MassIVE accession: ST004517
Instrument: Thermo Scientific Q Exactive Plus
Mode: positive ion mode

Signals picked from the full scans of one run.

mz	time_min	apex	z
88.0756	0.26	2.1e6	-
88.0756	0.44	2.1e6	-
118.0860	0.49	2.9e6	-
88.0756	0.51	2.1e6	-
114.0912	0.58	2.5e6	-
88.0757	0.59	2.1e6	-
143.9965	0.64	2.5e6	-
228.6136	0.65	6.7e5	-
95.5441	0.65	5.5e5	-
165.0508	0.66	1.3e6	-
227.9840	0.66	1.0e6	-
356.9803	0.66	7.3e5	-
84.0344	0.66	7.0e5	-
357.9768	0.66	6.5e5	-
496.9075	0.66	5.8e5	-
118.0347	0.67	4.6e6	1
251.1599	0.67	4.2e6	1
268.9475	0.67	4.1e6	-
260.0100	0.67	4.1e6	1
136.0079	0.67	3.9e6	-
283.0258	0.67	3.7e6	1
286.9580	0.67	3.1e6	-
280.9928	0.67	3.0e6	-
400.9383	0.67	2.8e6	-
234.9610	0.67	2.7e6	-
309.9742	0.67	2.6e6	-
147.0304	0.67	2.5e6	-
170.0460	0.67	2.3e6	-
221.1493	0.67	2.3e6	-
128.5193	0.67	2.1e6	-
100.5475	0.67	2.1e6	-
156.0140	0.67	2.0e6	-
382.9273	0.67	2.0e6	-
140.5259	0.67	2.0e6	-
245.9945	0.67	1.9e6	-
402.9357	0.67	1.9e6	-
214.9172	0.67	1.9e6	-
88.9525	0.67	1.9e6	-
355.9795	0.67	1.8e6	-
287.9589	0.67	1.8e6	-
142.0348	0.67	1.8e6	-
200.9372	0.67	1.8e6	-
337.9689	0.67	1.7e6	-
288.9554	0.67	1.7e6	-
353.9466	0.67	1.6e6	1
401.9392	0.67	1.6e6	-
147.5159	0.67	1.6e6	-
398.9051	0.67	1.6e6	-
183.9628	0.67	1.6e6	-
124.0242	0.67	1.5e6	-
270.9449	0.67	1.5e6	-
184.9595	0.67	1.5e6	-
311.9716	0.67	1.4e6	-
330.9302	0.67	1.4e6	-
269.9484	0.67	1.4e6	-
312.9201	0.67	1.4e6	-
91.0446	0.67	1.4e6	-
149.5972	0.67	1.3e6	-
104.0490	0.67	1.2e6	-
162.0073	0.67	1.2e6	-
129.9790	0.67	1.1e6	-
371.9575	0.67	1.1e6	-
103.5505	0.67	1.1e6	-
187.0561	0.67	1.1e6	-
384.9247	0.67	1.1e6	-
108.5362	0.67	1.1e6	-
192.0614	0.67	1.0e6	-
93.0427	0.67	1.0e6	-
114.5582	0.67	1.0e6	-
310.9748	0.67	9.9e5	-
119.0138	0.67	9.9e5	-
512.8855	0.67	9.7e5	-
439.9315	0.67	9.2e5	-
383.9289	0.67	9.0e5	-
468.9132	0.67	8.5e5	-
327.9847	0.67	8.4e5	-
206.1272	0.67	7.9e5	-
269.0102	0.67	7.7e5	-
240.9527	0.67	6.7e5	-
470.9115	0.67	6.7e5	-
174.0247	0.67	6.5e5	-
304.9685	0.67	6.5e5	-
275.9876	0.67	6.3e5	-
114.0216	0.67	6.0e5	-
298.1871	0.67	5.3e5	-
91.0274	0.68	4.7e6	-
97.9912	0.68	3.7e6	-
185.0232	0.68	2.4e6	-
149.9527	0.68	2.3e6	-
142.0973	0.68	2.3e6	-
95.5454	0.68	2.2e6	-
109.0808	0.68	1.9e6	-
92.5222	0.68	1.8e6	-
263.9329	0.68	1.6e6	-
112.0867	0.68	1.2e6	-
395.9595	0.68	1.2e6	-
190.9791	0.68	1.1e6	-
232.1241	0.68	1.1e6	-
153.9483	0.68	1.1e6	-
265.9298	0.68	9.9e5	-
88.0231	0.68	9.8e5	-
127.0026	0.68	9.4e5	-
91.0243	0.68	8.9e5	-
281.9435	0.68	8.6e5	-
124.0863	0.68	8.0e5	-
155.0853	0.68	7.2e5	-
164.0667	0.68	7.0e5	-
101.5275	0.68	6.9e5	-
171.9916	0.68	6.9e5	-
168.0504	0.68	6.8e5	-
127.0238	0.68	6.8e5	-
192.9759	0.68	6.8e5	-
97.4242	0.68	6.1e5	-
167.9632	0.68	5.9e5	-
274.1395	0.68	5.3e5	-
146.1650	0.69	3.3e6	-
235.1650	0.69	2.9e6	-
129.5759	0.69	2.8e6	-
204.1340	0.69	1.6e6	-
276.1551	0.69	1.5e6	-
272.1418	0.69	1.4e6	-
138.5812	0.69	1.4e6	-
218.1498	0.69	8.3e5	-
196.6050	0.69	5.6e5	-
112.1119	0.69	5.3e5	-
163.1075	0.70	3.5e6	-
174.1180	0.70	3.1e6	-
148.1098	0.70	2.9e6	-
212.1027	0.70	2.6e6	-
231.0649	0.70	2.0e6	-
471.2175	0.70	2.0e6	-
262.1395	0.70	2.0e6	-
241.1293	0.70	1.9e6	-
279.1545	0.70	1.8e6	-
351.1756	0.70	1.7e6	-
82.0653	0.70	1.5e6	-
190.1183	0.70	1.2e6	-
161.1284	0.70	1.2e6	-
295.1496	0.70	1.2e6	-
112.0756	0.70	9.7e5	-
243.1089	0.70	9.0e5	-
160.0843	0.70	8.0e5	-
170.0923	0.72	4.2e6	-
176.1161	0.72	1.5e6	-
168.0768	0.72	1.2e6	-
205.1545	0.72	9.1e5	-
157.0740	0.72	7.2e5	-
178.0841	0.72	5.9e5	-
185.0686	0.73	4.6e6	-
194.0325	0.73	4.1e6	-
169.0945	0.73	3.0e6	-
178.0586	0.73	1.8e6	-
171.0530	0.73	9.6e5	-
190.1568	0.73	6.3e5	-
84.9113	0.74	3.9e6	-
86.9087	0.74	1.4e6	-
218.0425	0.74	1.4e6	-
303.1548	0.75	3.3e6	-
202.1912	0.75	1.5e6	-
169.0974	0.75	1.2e6	-
143.5735	0.75	7.6e5	-
260.1968	0.75	7.3e5	-
92.0705	0.75	6.7e5	-
169.0583	0.77	3.7e6	-
171.0166	0.77	2.8e6	-
321.1291	0.77	1.7e6	-
241.0310	0.77	1.5e6	-
122.5864	0.77	1.4e6	-
90.0913	0.77	1.2e6	-
112.8956	0.77	1.1e6	-
252.1342	0.77	9.1e5	-
273.1442	0.77	8.7e5	-
136.5895	0.77	8.2e5	-
363.1760	0.77	7.5e5	-
317.1707	0.77	6.7e5	-
319.1611	0.78	4.5e6	-
132.1131	0.78	4.1e6	-
255.1338	0.78	4.1e6	-
225.1233	0.78	3.2e6	-
170.0423	0.78	3.1e6	-
215.0695	0.78	3.0e6	-
273.0748	0.78	2.9e6	-
185.9597	0.78	2.9e6	-
217.1547	0.78	2.6e6	-
143.0815	0.78	2.6e6	-
191.0661	0.78	2.6e6	-
137.0709	0.78	2.2e6	-
98.0600	0.78	2.2e6	-
223.9722	0.78	2.1e6	-
262.1032	0.78	1.9e6	-
251.0365	0.78	1.6e6	-
243.1340	0.78	1.6e6	-
245.0803	0.78	1.5e6	-
177.1231	0.78	1.4e6	-
177.1004	0.78	1.4e6	-
319.1501	0.78	1.3e6	-
249.0454	0.78	1.0e6	-
194.1022	0.78	9.7e5	-
122.5368	0.78	9.0e5	-
158.0924	0.78	8.6e5	-
309.1289	0.78	8.4e5	-
238.0919	0.78	8.1e5	-
192.1230	0.78	6.3e5	-
266.1233	0.79	4.5e6	-
252.1077	0.79	4.1e6	-
148.0555	0.79	3.9e6	-
192.0865	0.79	3.8e6	-
289.1505	0.79	3.7e6	-
301.1505	0.79	3.2e6	-
213.1232	0.79	3.2e6	-
187.0712	0.79	3.1e6	-
192.0553	0.79	3.1e6	-
320.1450	0.79	3.0e6	-
85.0479	0.79	2.9e6	-
254.5626	0.79	2.9e6	-
148.0666	0.79	2.7e6	-
233.0058	0.79	2.4e6	-
462.1813	0.79	2.4e6	-
346.1606	0.79	2.3e6	-
180.0865	0.79	2.2e6	-
270.1183	0.79	2.2e6	-
178.0709	0.79	2.0e6	-
114.0549	0.79	1.9e6	-
208.1179	0.79	1.7e6	-
243.0378	0.79	1.7e6	-
705.1842	0.79	1.6e6	1
131.5422	0.79	1.6e6	-
157.0971	0.79	1.5e6	-
259.1399	0.79	1.5e6	-
156.0420	0.79	1.5e6	-
183.0501	0.79	1.3e6	-
234.0972	0.79	1.3e6	-
323.1448	0.79	1.3e6	-
248.1242	0.79	1.1e6	-
238.1284	0.79	1.1e6	-
270.1006	0.79	1.1e6	-
204.0976	0.79	1.0e6	-
234.1084	0.79	9.1e5	-
455.1157	0.79	9.0e5	-
288.0746	0.79	8.5e5	-
301.1398	0.79	8.2e5	-
468.1379	0.79	7.2e5	-
338.1556	0.79	7.0e5	-
291.1298	0.79	6.2e5	-
314.1090	0.79	5.6e5	-
217.0819	0.79	5.3e5	-
325.1127	0.80	4.5e6	-
351.0686	0.80	3.8e6	-
360.1496	0.80	3.3e6	-
453.0999	0.80	3.3e6	-
249.0371	0.80	2.8e6	-
432.1707	0.80	2.8e6	-
88.0757	0.80	2.7e6	-
476.1604	0.80	2.5e6	1
205.1182	0.80	2.3e6	-
191.1025	0.80	2.1e6	-
652.2287	0.80	2.0e6	1
163.0599	0.80	1.9e6	-
208.6105	0.80	1.7e6	-
221.1132	0.80	1.5e6	-
527.1577	0.80	1.4e6	-
302.1345	0.80	1.3e6	-
112.9998	0.80	1.3e6	-
218.1137	0.80	1.2e6	-
513.1209	0.80	8.7e5	-
343.1237	0.80	8.5e5	-
239.1389	0.80	7.7e5	-
129.0658	0.80	7.2e5	-
173.0420	0.81	3.9e6	-
189.0160	0.81	3.6e6	-
262.0511	0.81	3.2e6	-
293.0630	0.81	2.7e6	-
175.5947	0.81	2.5e6	-
267.0813	0.81	2.3e6	-
292.1023	0.81	1.8e6	-
448.1657	0.81	1.6e6	-
418.1552	0.81	1.4e6	-
199.6052	0.81	1.3e6	-
190.1185	0.81	1.3e6	-
277.1028	0.82	4.5e6	-
337.1602	0.82	3.2e6	-
255.1448	0.82	2.5e6	-
384.1497	0.82	2.1e6	-
168.0654	0.82	1.8e6	-
274.1043	0.82	1.8e6	-
126.0662	0.82	1.5e6	-
96.0443	0.82	1.1e6	-
338.0834	0.82	1.0e6	-
300.1288	0.82	9.1e5	-
211.0600	0.82	5.4e5	-
246.1084	0.83	4.2e6	-
585.1420	0.83	3.1e6	1
83.0493	0.83	2.4e6	-
694.2389	0.83	2.3e6	-
460.2020	0.83	2.3e6	-
472.1654	0.83	2.1e6	-
525.1206	0.83	2.0e6	-
282.1186	0.83	1.9e6	-
290.1344	0.83	1.6e6	-
216.0979	0.83	1.6e6	-
82.0653	0.83	1.6e6	-
126.0548	0.83	1.5e6	-
347.0946	0.83	1.5e6	-
504.1915	0.83	1.4e6	-
364.0717	0.83	1.3e6	-
256.0812	0.83	1.2e6	-
402.1604	0.83	1.2e6	-
414.1602	0.83	1.2e6	-
334.1605	0.83	1.1e6	-
444.1705	0.83	1.1e6	-
326.1159	0.83	9.5e5	-
430.1552	0.83	8.5e5	-
365.0664	0.83	5.5e5	-
220.1179	0.83	5.4e5	-
219.1339	0.85	4.7e6	-
347.1449	0.85	4.4e6	-
274.0919	0.85	4.1e6	-
190.1073	0.85	3.9e6	-
128.0706	0.85	3.6e6	-
226.1185	0.85	3.4e6	-
385.1601	0.85	3.3e6	1
273.1442	0.85	3.2e6	-
120.0904	0.85	3.1e6	-
564.2129	0.85	3.1e6	-
268.1037	0.85	3.0e6	-
321.1654	0.85	2.9e6	-
206.1022	0.85	2.8e6	-
315.1773	0.85	2.8e6	-
218.1023	0.85	2.7e6	-
95.0491	0.85	2.7e6	-
262.1285	0.85	2.5e6	-
246.0973	0.85	2.5e6	-
188.0915	0.85	2.4e6	-
246.1447	0.85	2.4e6	-
158.0811	0.85	2.4e6	-
162.0583	0.85	2.4e6	-
367.1234	0.85	2.4e6	-
109.0283	0.85	2.3e6	-
202.1799	0.85	2.3e6	-
232.1181	0.85	2.2e6	-
269.0880	0.85	2.1e6	-
180.0688	0.85	2.1e6	-
232.1289	0.85	2.0e6	-
195.1125	0.85	2.0e6	-
258.1084	0.85	2.0e6	-
240.0864	0.85	2.0e6	-
351.1757	0.85	2.0e6	-
226.1550	0.85	1.9e6	-
277.1756	0.85	1.8e6	-
294.1180	0.85	1.8e6	-
99.0440	0.85	1.7e6	-
138.0428	0.85	1.6e6	-
194.1174	0.85	1.6e6	-
259.1288	0.85	1.6e6	-
168.1131	0.85	1.5e6	-
247.0810	0.85	1.5e6	-
129.1021	0.85	1.5e6	-
228.0979	0.85	1.4e6	-
188.1279	0.85	1.4e6	-
272.1241	0.85	1.4e6	-
261.1446	0.85	1.4e6	-
172.0604	0.85	1.4e6	-
220.0815	0.85	1.3e6	-
103.0541	0.85	1.3e6	-
111.0440	0.85	1.2e6	-
172.0967	0.85	1.2e6	-
170.0811	0.85	1.2e6	-
277.1393	0.85	1.2e6	-
529.1753	0.85	1.2e6	-
178.0531	0.85	1.2e6	-
102.0913	0.85	1.2e6	-
199.1075	0.85	1.1e6	-
224.1280	0.85	1.1e6	-
370.1710	0.85	1.1e6	-
81.0337	0.85	1.0e6	-
307.1498	0.85	9.5e5	-
194.0481	0.85	9.1e5	-
115.0389	0.85	8.4e5	-
291.1548	0.85	7.1e5	-
332.1450	0.85	6.7e5	-
263.1236	0.85	6.6e5	-
112.0756	0.85	5.3e5	-
97.4239	0.85	5.2e5	-
285.1443	0.86	4.6e6	-
190.0709	0.86	3.4e6	-
294.1545	0.86	3.3e6	-
275.1235	0.86	2.0e6	-
286.1396	0.86	1.7e6	-
304.1500	0.86	1.2e6	-
184.0603	0.86	8.8e5	-
117.0545	0.86	7.1e5	-
627.1526	0.86	6.6e5	-
359.0906	0.87	8.3e5	-
214.0588	0.88	9.5e5	-
244.0581	0.88	6.5e5	-
261.0563	0.88	6.2e5	-
279.1338	0.89	3.7e6	-
175.0016	0.89	3.4e6	-
242.0424	0.89	3.1e6	-
324.0954	0.89	1.0e6	-
